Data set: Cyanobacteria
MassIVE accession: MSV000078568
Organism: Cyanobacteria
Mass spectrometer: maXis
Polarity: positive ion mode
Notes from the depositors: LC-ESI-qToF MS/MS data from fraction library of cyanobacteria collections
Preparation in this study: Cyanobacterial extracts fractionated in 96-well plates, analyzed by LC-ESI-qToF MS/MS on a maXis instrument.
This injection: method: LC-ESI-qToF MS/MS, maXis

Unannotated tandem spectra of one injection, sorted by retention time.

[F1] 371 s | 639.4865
128.954  39, 139.034  40, 156.076  35, 243.940  36, 275.059  37, 278.887  35, 362.255  42, 363.249  100, 365.256  52, 369.192  41, 419.910  42, 437.137  40, 498.764  38, 513.085  44, 551.134  47, 553.300  42, 555.337  55, 619.208  45

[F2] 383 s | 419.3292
161.075  42, 164.106  39, 167.051  38, 227.083  58, 258.108  49, 265.059  40, 271.912  38, 288.921  53, 293.143  100, 301.155  47, 304.910  39, 313.820  40, 322.219  43, 334.179  46, 339.048  42, 346.235  46, 374.224  39, 417.257  43

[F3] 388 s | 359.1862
102.882  23, 177.111  24, 220.752  24, 220.937  32, 224.932  24, 226.938  23, 229.735  23, 251.141  24, 258.946  24, 259.157  25, 263.128  27, 279.194  56, 288.922  30, 323.160  100, 324.172  25, 330.098  32, 339.285  28, 357.102  23

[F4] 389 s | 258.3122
97.103  60, 111.116  53, 124.119  100, 133.105  58, 147.064  55, 151.119  60, 179.959  59, 190.176  64, 199.955  53, 207.175  51, 208.063  61, 210.082  60, 212.158  81, 215.142  75, 218.982  52, 219.097  53, 256.262  58, 256.301  81

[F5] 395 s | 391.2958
132.986  44, 162.058  58, 195.128  42, 245.124  47, 293.166  43, 293.210  100, 302.011  46, 302.212  50, 307.222  70, 308.222  40, 323.083  40, 323.154  58, 324.902  49, 347.263  49, 349.049  40, 353.195  44, 380.155  42, 388.248  45

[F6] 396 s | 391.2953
97.099  47, 149.018  49, 187.998  50, 217.087  49, 229.120  47, 253.037  49, 307.175  67, 315.050  57, 315.676  48, 331.857  61, 332.891  58, 335.124  50, 349.019  52, 366.915  53, 370.066  48, 370.859  53, 389.264  77, 391.293  100

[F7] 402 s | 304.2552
78.902  45, 109.101  61, 160.116  48, 165.127  59, 190.978  46, 215.054  54, 215.878  54, 222.165  52, 237.204  51, 242.037  58, 243.013  53, 256.183  52, 257.970  100, 263.183  60, 264.899  53, 266.021  53, 267.236  65, 302.185  48

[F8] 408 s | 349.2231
132.991  35, 195.173  32, 211.067  32, 235.126  29, 247.886  33, 270.307  32, 272.291  32, 273.141  28, 299.193  35, 305.219  35, 307.228  100, 308.234  56, 309.229  31, 314.130  28, 314.190  41, 347.153  28, 347.179  32, 347.212  28

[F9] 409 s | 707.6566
348.287  33, 349.288  6, 350.293  2, 382.271  100, 383.275  35, 384.277  4

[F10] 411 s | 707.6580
348.287  35, 349.291  10, 382.271  100, 383.275  19, 384.277  9

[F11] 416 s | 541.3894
236.947  40, 242.114  40, 281.159  36, 301.980  37, 307.168  38, 321.247  64, 348.280  100, 359.193  47, 380.120  37, 396.213  38, 406.328  40, 414.737  37, 464.137  46, 498.498  38, 507.507  36, 519.503  43, 525.220  41, 539.599  38

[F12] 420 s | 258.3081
107.084  40, 111.133  41, 127.110  41, 133.100  39, 137.096  48, 161.132  38, 162.063  36, 165.169  47, 173.081  41, 179.962  36, 188.981  47, 191.138  47, 193.116  37, 198.927  35, 207.173  53, 220.127  48, 233.129  50, 256.263  100

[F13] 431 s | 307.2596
123.086  22, 133.098  22, 139.985  22, 203.993  26, 205.844  22, 213.186  23, 234.077  30, 253.890  36, 259.116  23, 261.218  22, 262.113  30, 263.248  29, 276.161  22, 283.106  31, 303.179  22, 305.158  100, 305.212  23, 305.249  19

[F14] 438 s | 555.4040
144.979  64, 179.095  56, 186.090  60, 251.142  52, 288.937  49, 312.155  52, 355.124  49, 362.247  53, 373.210  63, 374.216  62, 375.210  52, 388.155  63, 398.895  56, 419.248  85, 438.828  63, 478.958  63, 490.228  49, 553.372  100

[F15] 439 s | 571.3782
158.959  78, 233.034  86, 263.125  100, 276.161  78, 288.940  78, 291.187  73, 293.221  78, 335.121  75, 374.336  73, 376.344  90, 392.321  73, 412.868  98, 439.796  75, 460.818  94, 505.885  75, 507.139  82, 529.333  88, 568.472  82

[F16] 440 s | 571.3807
130.965  72, 286.305  94, 288.918  58, 292.877  70, 321.237  72, 322.240  74, 329.084  86, 353.204  100, 453.687  74, 534.146  72, 546.468  74

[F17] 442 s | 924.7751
220.966  6, 226.948  21, 345.073  8, 537.804  7, 541.012  7, 550.737  7, 555.339  53, 556.344  19, 557.347  11, 677.969  7, 784.796  7, 789.980  9, 796.888  6, 828.276  7, 892.798  7, 911.654  6, 922.009  100, 923.008  15

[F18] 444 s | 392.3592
136.074  4, 149.026  5, 164.075  10, 165.073  5, 167.035  5, 192.138  10, 220.156  5, 221.174  8, 231.255  5, 233.134  5, 233.174  6, 236.163  6, 250.177  23, 262.178  100, 263.181  24, 264.179  7, 374.300  21, 375.309  6

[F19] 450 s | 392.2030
128.070  11, 137.061  9, 140.033  10, 221.154  50, 222.157  17, 262.178  23, 263.183  12, 271.134  13, 291.352  11, 293.205  11, 315.163  10, 334.200  100, 335.205  36, 352.070  10, 356.180  39, 357.185  13, 358.181  9, 389.258  13

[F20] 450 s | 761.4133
221.154  17, 222.154  3, 288.919  5, 298.752  3, 302.187  3, 334.199  22, 335.208  6, 356.183  12, 357.184  6, 392.160  100, 392.314  5, 393.164  21, 394.158  42, 395.171  3, 396.159  4, 402.351  3, 496.996  3, 653.869  3

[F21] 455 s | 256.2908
96.089  67, 109.104  57, 139.116  77, 149.133  52, 167.198  71, 170.014  60, 170.051  56, 174.099  63, 187.000  52, 189.161  100, 200.083  55, 207.180  83, 208.171  49, 220.179  63, 222.945  60, 227.790  52, 237.107  69, 254.105  56

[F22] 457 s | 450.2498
135.002  74, 138.064  70, 143.137  93, 151.078  91, 192.109  87, 229.134  83, 247.169  89, 250.105  81, 251.198  72, 318.926  70, 371.170  80, 379.109  93, 382.195  89, 392.245  100, 394.950  81, 401.223  85, 414.223  80, 419.184  83

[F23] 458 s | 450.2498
145.074  49, 175.955  40, 176.899  39, 243.942  46, 250.108  100, 265.104  43, 279.191  43, 282.074  49, 323.226  42, 369.191  48, 379.117  40, 392.842  41, 400.214  64, 414.224  89, 415.225  97, 443.204  40, 446.191  50, 447.314  47

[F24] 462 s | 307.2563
93.070  35, 137.136  43, 147.111  29, 179.145  29, 206.138  37, 215.069  26, 220.933  29, 252.114  26, 284.949  26, 290.152  39, 298.347  30, 305.160  100

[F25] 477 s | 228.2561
57.903  67, 97.099  79, 118.945  100, 130.998  71, 143.959  75, 148.941  90, 149.012  96, 156.096  71, 162.982  79, 164.074  90, 176.121  67, 178.070  90, 181.080  73, 181.118  90, 186.956  83, 196.132  87, 204.973  83, 210.223  85

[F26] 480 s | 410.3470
96.090  43, 133.984  44, 165.059  45, 190.916  47, 248.756  40, 273.873  51, 299.182  51, 331.256  47, 341.235  46, 345.242  45, 359.249  44, 370.185  65, 371.162  100

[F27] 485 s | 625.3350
251.109  45, 420.221  61, 420.886  47, 424.897  71, 451.212  45, 452.213  85, 466.234  69, 480.251  43, 486.869  54, 489.302  46, 493.261  91, 493.395  53, 495.264  48, 521.243  74, 522.245  68, 538.257  100, 565.245  88, 608.283  45

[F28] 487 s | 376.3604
118.152  81, 219.036  77, 229.115  100, 262.930  79, 263.117  72, 279.163  88, 288.921  100, 305.165  79, 305.905  70, 307.226  67, 309.073  70, 309.217  77, 341.803  70, 345.067  84, 346.032  91, 351.088  70, 374.168  77, 374.353  82

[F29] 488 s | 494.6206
207.097  58, 220.932  54, 226.951  46, 270.284  59, 272.326  58, 288.920  100, 292.928  54, 306.197  51, 314.850  49, 329.243  54, 345.114  49, 371.152  54, 398.995  66, 429.068  55, 446.936  49, 451.334  56

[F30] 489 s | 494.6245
158.965  44, 190.959  56, 220.933  61, 242.908  48, 270.958  40, 283.169  49, 288.922  100, 307.232  54, 320.300  56, 356.905  41, 361.229  38, 362.925  37, 397.259  51, 419.180  45, 437.850  40, 448.131  38, 474.796  39, 492.359  55

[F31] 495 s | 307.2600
107.971  63, 122.052  55, 136.041  58, 137.988  54, 160.126  59, 161.132  47, 179.068  48, 187.148  55, 209.155  49, 238.177  84, 254.112  59, 265.899  49, 269.859  52, 273.697  63, 285.934  48, 292.183  53, 305.163  95, 305.256  100

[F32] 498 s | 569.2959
90.979  79, 161.079  64, 176.133  69, 188.102  78, 226.953  67, 231.089  54, 243.144  60, 286.181  73, 294.941  100, 329.150  57, 429.707  60, 433.854  63, 434.883  60, 461.255  67, 531.296  67, 533.238  67, 567.553  64, 567.790  79

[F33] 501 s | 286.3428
105.072  35, 109.101  33, 128.067  34, 133.986  39, 135.117  45, 141.165  39, 165.087  37, 173.162  37, 189.164  40, 197.893  32, 213.890  33, 220.935  32, 228.125  38, 247.940  32, 248.219  35, 271.097  37, 284.296  100, 284.334  94

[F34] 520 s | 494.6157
158.965  61, 175.118  68, 183.136  66, 214.242  64, 223.024  59, 226.946  63, 242.281  61, 252.871  64, 258.279  66, 270.320  59, 288.923  49, 313.198  78, 360.838  69, 446.031  100, 492.556  78

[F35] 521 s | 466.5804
197.971  54, 198.916  69, 207.183  69, 219.037  52, 239.150  69, 242.282  100, 243.946  88, 295.196  58, 367.217  60, 393.832  60, 401.877  52, 413.317  58, 413.354  54, 414.058  57, 426.277  63, 437.154  64, 451.224  66, 458.127  64

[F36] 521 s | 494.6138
117.959  32, 235.130  37, 242.281  67, 263.192  45, 270.317  33, 271.324  39, 288.921  100, 301.230  34, 314.199  38, 364.446  32, 384.708  44, 407.255  34, 423.881  30, 429.364  31, 431.866  43, 437.325  40, 455.150  31, 492.549  32

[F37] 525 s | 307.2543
109.100  28, 143.105  32, 149.093  30, 153.940  30, 153.982  29, 163.078  44, 164.917  29, 165.127  37, 167.800  30, 195.955  34, 243.058  36, 251.093  35, 259.210  27, 263.269  34, 290.927  34, 295.192  27, 305.160  100, 305.210  33

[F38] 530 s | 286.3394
91.060  3, 102.048  4, 160.884  3, 189.166  3, 201.836  3, 207.173  6, 208.086  3, 209.097  3, 220.932  3, 234.995  3, 244.138  3, 248.234  3, 261.994  4, 267.192  3, 268.301  6, 270.304  4, 275.154  3, 284.295  100

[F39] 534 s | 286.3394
74.964  18, 133.112  16, 136.059  23, 144.177  15, 165.165  14, 189.164  24, 197.004  18, 197.079  22, 220.933  15, 240.150  16, 243.896  19, 253.212  20, 255.911  19, 266.139  21, 266.279  24, 269.304  15, 272.974  22, 284.294  100

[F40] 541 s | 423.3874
97.100  51, 190.121  45, 191.154  41, 205.080  40, 226.950  48, 231.206  45, 240.039  40, 247.169  42, 267.846  53, 288.921  92, 323.181  41, 357.146  45, 370.938  38, 385.175  100, 403.831  39, 407.161  38, 421.253  51, 421.351  52

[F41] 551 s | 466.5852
129.092  66, 193.083  71, 234.072  67, 242.281  100, 262.926  58, 264.934  60, 287.236  64, 302.214  60, 314.848  53, 327.208  63, 329.249  56, 354.977  56, 383.155  51, 391.071  67, 397.321  59, 429.148  55, 463.284  52, 463.408  60

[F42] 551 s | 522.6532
184.889  81, 233.148  73, 270.279  83, 320.872  77, 326.890  92, 382.669  75, 385.242  98, 393.262  73, 393.740  73, 421.728  75, 433.980  75, 456.835  94, 483.225  92, 493.298  77, 497.190  73, 498.997  85, 520.497  100

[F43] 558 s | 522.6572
159.970  39, 184.885  54, 254.229  52, 268.302  46, 270.274  39, 270.319  53, 275.035  54, 320.860  100, 324.333  48, 387.144  41, 446.284  39, 489.308  40, 507.427  42, 519.342  43, 519.415  41, 520.333  53, 520.573  69, 520.821  55

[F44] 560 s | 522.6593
115.108  58, 140.961  61, 146.098  63, 177.167  89, 184.890  61, 194.087  62, 235.135  70, 272.700  68, 292.771  61, 320.862  100, 332.206  55, 389.838  61, 445.308  57, 452.204  61, 519.255  58, 519.305  59, 519.337  61, 521.158  57

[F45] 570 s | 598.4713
139.018  48, 220.932  50, 226.954  100, 242.932  49, 251.160  39, 254.143  41, 294.943  51, 466.893  36, 495.399  38, 516.867  38, 533.124  52, 595.906  47, 596.436  48, 596.509  92, 596.902  44

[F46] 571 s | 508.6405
158.964  100, 172.172  68, 192.068  66, 196.093  60, 202.027  67, 226.952  55, 238.148  51, 238.914  60, 256.258  70, 256.294  62, 395.724  51, 440.905  59, 465.243  52, 467.391  51, 499.339  49, 506.259  55, 506.420  70, 507.110  53

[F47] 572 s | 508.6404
136.001  48, 198.847  50, 226.950  100, 243.947  48, 248.954  49, 256.265  89, 270.329  49, 288.915  56, 302.180  48, 306.894  77, 371.167  49, 374.885  50, 397.341  49, 439.151  48, 471.794  53, 503.876  52, 506.304  48, 506.380  47

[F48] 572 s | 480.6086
111.077  87, 195.102  71, 197.064  82, 226.947  65, 254.279  65, 256.301  73, 262.927  75, 263.134  95, 287.969  100, 343.137  73, 363.864  69, 425.212  64, 454.856  65, 478.395  64

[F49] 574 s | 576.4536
133.100  47, 226.949  80, 250.098  47, 252.954  58, 265.249  50, 281.075  64, 320.868  45, 342.187  70, 365.262  50, 371.096  45, 425.331  47, 475.301  59, 563.395  49, 565.892  47, 573.466  93, 573.903  86, 574.398  100, 574.916  59

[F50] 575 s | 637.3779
226.950  27, 362.926  58, 363.936  21, 430.913  28, 473.231  24, 486.201  18, 490.258  19, 500.213  21, 503.241  27, 536.275  19, 545.245  20, 559.268  100, 560.272  48, 587.264  55, 588.267  25, 591.284  32, 619.293  51, 620.291  51

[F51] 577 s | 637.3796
226.948  32, 362.923  37, 430.916  17, 459.215  17, 473.231  16, 476.224  14, 499.215  16, 504.237  13, 531.230  23, 549.286  26, 559.267  100, 560.271  51, 561.270  19, 587.262  52, 588.267  22, 589.257  14, 619.287  89, 620.290  36

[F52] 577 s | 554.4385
137.133  46, 158.966  81, 166.086  62, 226.950  62, 248.863  74, 321.153  48, 329.244  73, 330.243  80, 380.173  52, 417.232  52, 524.762  48, 533.422  47, 543.365  58, 543.888  47, 544.382  100, 551.365  47, 552.375  56, 552.900  53

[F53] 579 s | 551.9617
197.021  76, 226.949  57, 265.177  76, 279.190  59, 280.901  79, 398.832  60, 399.345  63, 417.739  100, 427.302  81, 483.254  67, 487.307  43, 531.364  84, 543.876  75, 544.393  68, 549.925  67

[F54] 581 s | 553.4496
133.093  26, 177.113  27, 272.201  29, 288.245  28, 329.246  100, 350.354  31, 417.748  31, 430.915  29, 465.916  25, 511.406  34, 524.384  27, 542.393  33, 543.380  27, 543.885  25, 550.619  30, 550.929  26, 551.345  57, 551.903  30

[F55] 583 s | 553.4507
131.071  28, 175.114  23, 329.241  100, 360.259  23, 369.258  25, 399.238  25, 416.006  25, 465.217  23, 492.555  27, 493.549  24, 506.523  26, 550.617  23, 550.906  27, 551.285  26, 551.314  49, 551.362  25, 551.634  23, 551.883  33

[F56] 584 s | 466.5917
140.995  68, 158.956  60, 241.949  67, 259.105  59, 259.923  64, 264.928  58, 270.315  58, 292.208  64, 303.225  60, 329.894  51, 330.241  100, 365.277  53, 397.228  60, 421.359  54, 443.222  54, 460.200  50, 463.274  54, 465.006  50

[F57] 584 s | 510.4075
156.980  4, 161.118  4, 188.103  5, 226.958  4, 254.151  5, 256.265  5, 256.294  5, 270.321  4, 284.293  5, 285.294  4, 333.188  4, 397.237  4, 416.793  4, 492.554  5, 499.347  6, 507.589  5, 507.876  5, 508.579  100

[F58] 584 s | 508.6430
76.874  82, 95.087  68, 179.965  72, 218.057  67, 246.055  95, 254.284  78, 256.270  70, 308.902  72, 356.913  100, 371.172  65, 406.880  75, 411.480  90, 426.147  77, 439.856  80, 441.811  75, 443.217  88, 468.398  87, 492.457  70

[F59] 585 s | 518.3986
107.966  52, 184.890  52, 212.766  43, 221.133  46, 226.946  49, 261.117  46, 275.244  56, 294.946  43, 313.892  43, 317.196  43, 382.827  43, 475.066  44, 487.216  41, 488.333  56, 515.353  87, 516.404  100, 516.445  45, 516.847  47

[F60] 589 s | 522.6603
112.915  25, 145.823  18, 201.866  20, 203.912  20, 204.151  20, 224.108  17, 252.872  17, 268.330  19, 283.167  20, 307.223  16, 320.860  25, 384.246  18, 388.858  36, 409.985  16, 455.322  21, 489.288  17, 519.802  16, 520.577  100

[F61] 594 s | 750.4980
158.964  4, 226.950  9, 269.864  4, 310.184  4, 362.931  5, 444.878  4, 495.429  3, 545.158  4, 637.515  3, 693.344  3, 696.355  3, 697.393  4, 697.618  3, 709.378  100, 710.384  66, 711.380  64, 712.382  28, 713.389  8

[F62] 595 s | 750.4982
149.131  2, 158.962  3, 210.116  3, 226.954  7, 252.875  3, 362.165  3, 613.149  3, 678.257  3, 680.414  3, 693.345  3, 694.345  5, 695.353  3, 709.379  100, 710.381  48, 711.036  3, 711.377  39, 712.383  18, 713.377  9

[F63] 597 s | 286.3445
111.119  23, 121.119  28, 173.121  25, 179.107  25, 182.116  27, 184.889  20, 185.114  26, 189.164  22, 211.210  23, 217.075  19, 220.937  40, 220.988  22, 245.266  20, 258.119  26, 263.895  25, 268.300  20, 283.154  22, 284.292  100

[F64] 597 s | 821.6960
226.952  100, 227.955  55, 242.913  46, 307.216  55, 363.420  43, 415.065  45, 429.300  42, 454.953  41, 467.860  43, 472.896  43, 495.558  40, 523.606  54, 555.437  45, 583.862  41, 621.431  47, 688.813  42, 723.566  53, 786.052  41

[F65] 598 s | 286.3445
63.013  39, 119.087  25, 133.098  31, 144.101  34, 163.140  32, 206.838  25, 207.173  30, 211.150  28, 215.880  25, 220.932  26, 243.143  32, 253.211  27, 266.297  36, 268.258  29, 277.097  30, 279.909  36, 284.297  100, 284.329  46

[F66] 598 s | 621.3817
340.356  28, 459.209  23, 459.244  19, 461.233  20, 463.263  16, 485.651  16, 492.245  15, 515.243  14, 522.601  15, 533.257  16, 561.230  15, 561.285  100, 562.290  58, 563.299  18, 575.275  15, 581.279  17, 583.419  16, 593.285  15

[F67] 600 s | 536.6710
90.975  6, 168.894  6, 270.313  6, 271.321  6, 336.926  5, 363.178  5, 465.212  7, 489.798  6, 494.492  6, 495.299  100, 496.299  42, 496.428  6, 497.312  10, 498.311  7, 503.319  6, 519.785  8, 533.367  5, 534.359  6

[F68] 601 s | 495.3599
90.979  25, 105.923  23, 158.962  41, 226.952  100, 226.995  24, 243.291  24, 288.915  24, 343.816  26, 357.148  25, 362.927  39, 403.373  25, 420.887  25, 446.089  25, 456.203  24, 463.803  27, 483.405  25, 487.658  24, 492.550  32

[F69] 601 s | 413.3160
109.099  24, 127.113  17, 279.913  21, 280.889  19, 301.139  17, 301.165  15, 302.143  17, 371.158  29, 372.244  20, 410.470  39, 411.302  22, 411.389  20, 411.477  100

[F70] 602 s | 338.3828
120.975  55, 149.129  34, 158.085  36, 170.150  44, 179.180  37, 212.208  39, 223.248  43, 254.857  47, 255.289  35, 268.257  50, 291.883  39, 298.305  42, 303.311  46, 321.313  100, 323.329  29

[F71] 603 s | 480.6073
140.953  76, 227.255  60, 228.267  68, 239.150  56, 244.927  65, 256.297  100, 298.150  71, 413.264  84, 477.364  51, 478.538  76

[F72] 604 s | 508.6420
177.113  36, 184.898  36, 220.944  34, 226.950  51, 279.201  35, 306.897  100, 316.319  38, 347.779  34, 371.250  43, 439.148  34, 486.827  37, 492.543  82, 492.653  36, 496.188  46, 499.376  46, 505.405  41, 505.834  38, 506.567  59

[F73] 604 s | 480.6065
97.100  66, 133.084  66, 184.995  100, 225.179  55, 228.145  55, 257.306  58, 291.801  54, 343.226  62, 346.785  60, 413.251  69, 413.261  43, 430.287  88, 445.442  69, 465.523  65, 478.335  78

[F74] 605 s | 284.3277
73.069  60, 99.097  44, 103.068  48, 105.956  55, 113.062  53, 162.012  51, 171.863  61, 190.165  55, 191.857  44, 207.180  46, 224.849  60, 228.964  47, 238.248  44, 254.213  49, 257.709  54, 259.898  49, 266.284  100, 281.738  51
